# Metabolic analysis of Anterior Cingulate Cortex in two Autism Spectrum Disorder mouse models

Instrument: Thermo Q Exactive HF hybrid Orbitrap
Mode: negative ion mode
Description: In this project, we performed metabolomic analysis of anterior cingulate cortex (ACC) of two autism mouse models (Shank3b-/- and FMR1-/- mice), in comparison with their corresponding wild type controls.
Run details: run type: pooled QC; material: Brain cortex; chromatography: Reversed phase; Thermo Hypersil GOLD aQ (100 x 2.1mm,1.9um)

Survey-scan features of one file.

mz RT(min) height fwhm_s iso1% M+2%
206.9813 15.11 1.1e5 4 - -
415.3078 15.11 9.1e5 4 22 -
409.2456 15.11 5.5e5 17 - -
346.2480 15.11 3.0e5 4 - -
348.2462 15.11 2.4e5 4 - -
215.0105 15.11 1.8e5 6 - -
287.2217 15.12 2.5e5 3 - -
200.1743 15.12 1.4e5 5 - -
457.2114 15.12 8.7e5 7 - -
282.9145 15.12 8.3e5 3 - -
335.2569 15.12 8.2e5 8 - -
464.3150 15.12 2.5e5 4 - -
129.0925 15.12 1.7e5 7 - -
379.2473 15.13 5.5e5 6 - -
417.2420 15.13 3.1e5 4 - -
129.0561 15.13 2.1e5 7 - -
345.2624 15.14 1.0e6 5 - -
282.6758 15.14 6.7e5 5 - -
279.8317 15.14 6.5e5 8 - -
414.2694 15.14 5.3e5 4 - -
282.2807 15.14 4.9e5 3 - -
282.0293 15.14 4.1e5 4 - -
327.2555 15.14 8.2e5 3 - -
349.2368 15.14 3.9e5 6 - -
489.2780 15.15 7.7e5 4 - -
415.2657 15.15 5.4e5 7 - -
280.4742 15.15 3.1e5 2 - -
377.2367 15.15 5.6e5 6 - -
284.5848 15.15 4.8e5 4 - -
277.9700 15.15 4.2e5 4 - -
105.0175 15.15 2.9e5 4 - -
179.1082 15.15 2.3e5 16 - -
401.2891 15.16 1.2e6 5 33 -
282.9041 15.16 7.7e5 2 - -
284.5894 15.16 4.4e5 3 - -
282.0253 15.16 3.5e5 2 - -
280.5962 15.16 2.3e5 4 - -
391.2533 15.16 1.1e6 5 - -
459.2085 15.16 3.7e5 6 - -
279.6063 15.17 1.1e6 1 - -
385.2813 15.17 4.9e5 5 - -
458.2098 15.18 7.5e5 6 - -
400.2928 15.18 5.5e5 5 - -
435.2578 15.18 1.9e5 2 - -
267.2341 15.18 4.7e5 5 - -
120.0808 15.18 2.0e5 2 - -
159.0453 15.18 1.3e5 8 - -
432.2626 15.19 2.2e5 5 - -
120.0783 15.19 3.4e5 4 - -
348.2464 15.19 3.0e5 8 - -
203.0946 15.19 1.7e5 3 - -
451.3057 15.20 1.5e5 3 - -
436.2932 15.20 7.4e5 3 - -
287.2223 15.20 3.8e5 9 - -
375.2363 15.20 2.7e5 9 - -
389.2521 15.20 2.6e5 8 - -
244.2196 15.20 2.2e5 8 - -
433.2594 15.20 1.7e5 8 - -
118.9273 15.20 8.5e4 21 - -
431.1904 15.21 6.9e5 3 33 -
346.2479 15.21 4.5e5 10 - -
413.2684 15.21 4.2e5 4 - -
115.9239 15.21 2.0e5 3 - -
388.2557 15.21 1.6e5 7 - -
257.2400 15.21 1.4e5 14 - -
463.2524 15.21 1.4e5 9 - -
465.3074 15.22 1.1e5 9 - -
419.2445 15.23 2.0e5 9 - -
420.2433 15.23 1.6e5 9 - -
301.2381 15.23 1.4e5 8 - -
229.9428 15.23 1.2e5 11 - -
135.8952 15.23 1.1e5 87 - -
319.2491 15.23 9.2e4 6 - -
230.8699 15.23 8.8e4 12 - -
123.0123 15.24 1.2e6 13 - -
242.1765 15.24 2.3e5 5 - -
115.8995 15.24 1.9e5 5 - -
244.9549 15.24 1.8e5 12 - -
217.8543 15.24 1.5e5 10 - -
162.9313 15.24 1.2e5 14 - -
115.9161 15.24 1.0e5 7 - -
267.0143 15.24 8.6e4 16 - -
265.0305 15.26 2.0e5 13 - -
430.1586 15.26 1.4e5 9 - -
308.0411 15.26 1.0e5 10 - -
216.8543 15.27 5.0e5 12 - -
370.2970 15.27 1.5e5 5 - -
230.9392 15.27 1.4e5 12 - -
378.2331 15.27 9.9e4 8 - -
305.0496 15.28 3.1e5 11 - -
243.9585 15.28 1.3e5 11 - -
319.2647 15.28 1.3e5 6 - -
459.2953 15.28 1.2e5 9 31 -
379.2292 15.28 1.0e5 8 - -
118.9246 15.29 5.3e5 12 - -
165.0414 15.29 4.4e5 5 - -
444.2439 15.29 4.3e5 9 - -
373.2967 15.29 3.9e5 4 21 -
387.1480 15.29 3.7e5 8 29 -
488.2511 15.29 3.1e5 9 - -
431.1550 15.29 2.7e5 9 - -
307.0427 15.29 2.7e5 11 - -
489.2477 15.29 2.6e5 9 36 -
239.2386 15.29 1.9e5 4 - -
421.2399 15.29 1.6e5 9 - -
464.2509 15.29 1.2e5 9 - -
208.9220 15.29 1.1e5 17 - -
462.2550 15.29 1.0e5 9 - -
162.9347 15.29 1.0e5 11 - -
386.1513 15.29 8.9e4 6 - -
193.0350 15.29 8.3e4 21 - -
161.9361 15.30 5.0e5 14 - -
390.2694 15.30 3.9e5 6 23 -
445.2405 15.30 3.7e5 9 44 22
264.0344 15.30 3.3e5 13 - -
506.3265 15.30 2.2e5 5 22 -
148.0283 15.30 2.1e5 16 - -
487.2545 15.30 2.0e5 9 - -
304.0530 15.30 1.4e5 10 - -
141.9290 15.30 9.2e4 11 - -
233.0436 15.30 2.1e5 15 - -
277.0510 15.30 1.6e5 11 - -
255.2273 15.30 1.4e5 12 - -
205.9429 15.30 9.5e4 11 - -
437.2686 15.31 1.1e6 6 23 4
203.9464 15.31 3.2e5 14 - -
217.9622 15.31 9.7e4 15 - -
386.3285 15.32 2.2e5 4 29 -
299.2597 15.32 1.8e5 7 18 -
239.0342 15.32 1.3e5 53 - -
203.0352 15.32 1.1e5 12 - -
173.0283 15.32 9.4e4 14 - -
463.2843 15.32 8.9e4 4 - -
508.3422 15.32 8.3e4 4 - -
204.9428 15.33 6.2e5 15 - -
306.0460 15.33 4.3e5 11 - -
275.0580 15.33 1.4e5 10 - -
326.3069 15.33 1.0e5 4 - -
159.9396 15.33 1.1e6 13 - -
158.9393 15.33 5.7e5 19 - -
152.9963 15.33 4.9e5 6 - -
413.2897 15.33 1.5e5 6 - -
407.1905 15.33 1.1e5 4 29 -
412.2933 15.33 9.6e4 5 - -
200.8593 15.34 2.0e5 15 - -
115.9161 15.34 1.1e5 8 - -
409.2640 15.36 1.2e6 5 24 4
114.9345 15.36 1.3e5 25 - -
115.8996 15.37 2.1e5 2 - -
282.2808 15.39 1.8e5 5 - -
265.2542 15.40 5.2e5 4 22 -
339.2914 15.40 8.8e4 4 - -
399.3126 15.40 1.2e6 4 26 -
443.2487 15.41 5.4e5 5 - -
407.3542 15.42 3.9e5 6 32 -
115.8995 15.42 1.8e5 2 - -
201.9580 15.43 1.5e5 23 - -
453.2903 15.43 4.7e5 6 29 -
349.2241 15.43 2.5e5 26 - -
485.2743 15.43 1.8e5 9 35 -
489.3770 15.44 1.0e5 8 38 -
133.9241 15.45 8.5e4 23 - -
128.9502 15.46 8.5e4 35 - -
439.2383 15.46 1.8e5 13 - -
497.3166 15.47 2.6e5 5 31 -
401.3085 15.48 2.6e5 4 - -
131.9448 15.48 2.0e5 83 - -
115.9257 15.48 1.5e5 19 - -
483.2235 15.48 1.2e5 4 43 -
393.2802 15.48 1.1e5 4 - -
447.3115 15.48 8.4e4 3 - -
429.3401 15.48 3.2e5 4 29 -
457.2278 15.48 2.1e5 4 34 -
104.3314 15.48 1.2e5 4 - -
471.3122 15.48 1.1e5 5 - -
415.3248 15.48 9.3e4 4 - -
321.1934 15.49 3.5e5 32 - -
379.2156 15.49 2.1e5 15 30 -
443.3391 15.49 1.9e5 5 27 -
117.9254 15.49 1.4e5 34 - -
115.9262 15.49 1.2e5 4 - -
168.9635 15.49 9.7e4 59 - -
397.2264 15.50 2.9e5 33 - -
473.1533 15.50 2.2e5 78 - -
394.2343 15.50 1.5e5 14 - -
115.9163 15.50 1.3e5 16 - -
260.9566 15.50 9.9e4 70 - -
368.3172 15.51 3.5e5 5 - -
466.3311 15.51 2.5e5 3 - -
487.1690 15.51 2.5e5 85 36 -
115.9439 15.51 2.3e5 16 - -
340.2327 15.51 1.7e5 7 22 -
100.9263 15.52 8.6e4 20 - -
398.2289 15.53 8.4e4 14 - -
128.0357 15.55 9.2e4 13 - -
286.6364 15.55 9.0e4 3 - -
281.8327 15.56 3.1e5 4 - -
284.7063 15.56 2.8e5 3 - -
383.2973 15.56 1.2e5 7 - -
297.0471 15.56 1.1e5 5 - -
